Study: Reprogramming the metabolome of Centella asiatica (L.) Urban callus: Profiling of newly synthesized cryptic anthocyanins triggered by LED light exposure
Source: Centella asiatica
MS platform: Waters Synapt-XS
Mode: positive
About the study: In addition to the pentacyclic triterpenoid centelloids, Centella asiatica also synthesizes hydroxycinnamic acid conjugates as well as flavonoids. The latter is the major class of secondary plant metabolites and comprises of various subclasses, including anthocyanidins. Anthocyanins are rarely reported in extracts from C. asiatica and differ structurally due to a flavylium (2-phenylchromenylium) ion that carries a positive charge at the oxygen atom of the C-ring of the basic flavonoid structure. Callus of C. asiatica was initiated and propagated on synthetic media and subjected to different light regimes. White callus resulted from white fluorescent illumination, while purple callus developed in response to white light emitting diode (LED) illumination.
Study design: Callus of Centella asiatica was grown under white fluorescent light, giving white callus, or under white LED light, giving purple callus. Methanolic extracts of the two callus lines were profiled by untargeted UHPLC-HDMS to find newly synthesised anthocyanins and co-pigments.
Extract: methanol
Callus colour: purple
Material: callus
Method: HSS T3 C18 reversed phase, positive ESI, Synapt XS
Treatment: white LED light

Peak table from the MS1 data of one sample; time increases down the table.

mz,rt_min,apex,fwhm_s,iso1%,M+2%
446.205,9.05,1.4e3,2,19,-
211.163,9.06,4.8e3,3,13,-
451.161,9.06,1.4e3,2,28,7
252.193,9.06,6.0e2,3,-,-
374.178,9.09,1.0e3,2,21,-
379.134,9.09,7.0e2,2,-,-
373.143,9.11,1.7e3,2,-,-
368.188,9.12,1.0e3,2,14,-
279.118,9.16,1.6e3,26,-,-
388.156,9.20,9.4e2,2,-,-
346.169,9.20,6.2e2,2,-,-
393.113,9.21,1.0e3,2,21,-
346.172,9.21,7.1e2,2,-,-
464.206,9.27,6.7e2,2,-,-
211.164,9.27,1.3e4,2,12,-
252.193,9.27,8.9e2,2,-,-
417.209,9.29,8.6e2,2,26,-
469.156,9.31,1.8e3,3,22,10
163.090,9.31,9.9e2,2,-,-
245.150,9.32,5.2e3,2,17,-
415.160,9.32,8.3e2,2,28,-
464.200,9.32,2.4e3,3,30,-
387.140,9.33,9.2e2,2,31,-
243.134,9.35,6.0e3,2,14,-
261.147,9.35,3.2e3,2,15,-
215.137,9.35,1.1e3,2,-,-
533.233,9.38,1.6e3,2,26,7
354.207,9.38,1.4e3,3,28,-
359.162,9.38,1.0e3,3,-,-
528.275,9.38,6.7e2,2,-,-
517.180,9.50,9.3e2,3,32,-
204.124,9.50,2.4e3,2,11,-
499.168,9.50,1.4e3,3,31,8
437.240,9.51,7.7e2,3,23,-
459.223,9.52,1.6e3,4,19,9
231.070,9.56,4.0e3,3,11,-
319.168,9.56,1.8e3,3,-,-
497.157,9.56,1.5e3,2,23,-
386.263,9.56,7.6e2,2,-,-
424.255,9.56,6.6e2,2,-,-
461.129,9.56,5.8e2,2,-,-
359.163,9.56,1.9e4,3,14,3
479.147,9.56,1.8e3,2,32,10
354.206,9.56,1.3e4,3,12,3
429.212,9.56,1.6e3,3,23,-
290.113,9.56,1.1e3,3,-,-
375.137,9.56,9.1e2,3,20,14
249.083,9.57,1.3e3,3,-,-
550.207,9.60,1.3e3,3,28,12
555.163,9.61,1.7e3,3,-,-
459.223,9.62,9.1e2,2,23,-
245.150,9.62,6.7e3,2,13,-
286.180,9.62,6.5e2,2,-,-
480.290,9.62,6.0e2,2,-,-
387.141,9.64,1.0e3,3,26,-
181.101,9.66,6.6e3,2,11,-
451.161,9.66,3.9e3,3,20,-
429.177,9.67,2.6e3,3,19,7
446.206,9.67,1.4e3,2,19,7
354.207,9.69,3.1e3,2,14,4
359.163,9.69,3.8e3,2,16,4
231.070,9.69,1.1e3,2,-,-
239.110,9.71,6.0e2,2,-,-
481.174,9.71,4.4e3,3,19,5
211.115,9.72,3.7e3,2,13,-
476.218,9.72,1.9e3,2,18,7
393.150,9.77,1.3e3,3,20,-
369.129,9.77,7.3e2,2,23,-
549.209,9.78,1.2e3,2,24,-
403.194,9.78,1.0e3,2,14,-
603.188,9.82,9.0e2,2,-,-
163.053,9.82,8.2e2,3,-,-
436.257,9.83,2.3e3,5,20,-
620.210,9.83,5.8e2,2,35,17
313.133,9.84,8.0e2,3,31,-
313.135,9.85,8.6e2,2,29,-
441.212,9.87,4.3e3,3,-,-
442.216,9.88,8.2e2,5,-,-
489.278,9.92,9.0e2,2,24,-
387.144,9.94,6.0e2,3,32,-
403.193,9.97,7.3e2,2,-,-
436.258,9.98,6.0e2,3,29,-
273.190,10.02,8.2e2,3,-,-
325.137,10.04,6.6e2,2,-,-
343.147,10.04,1.5e3,2,-,-
549.208,10.04,6.5e2,3,35,-
247.188,10.06,6.2e2,25,-,-
425.276,10.16,1.2e3,2,-,-
429.211,10.18,8.2e2,2,16,-
325.136,10.23,8.0e2,2,22,-
531.197,10.24,9.7e2,3,36,10
513.184,10.24,1.5e3,2,34,8
349.157,10.27,1.0e3,2,17,-
441.213,10.27,6.9e2,4,-,-
487.294,10.28,6.0e2,4,-,-
573.302,10.39,7.7e2,2,25,-
551.318,10.40,8.8e2,3,-,-
441.213,10.41,8.7e2,2,19,-
634.232,10.46,9.8e2,3,-,-
617.203,10.46,1.0e3,2,30,10
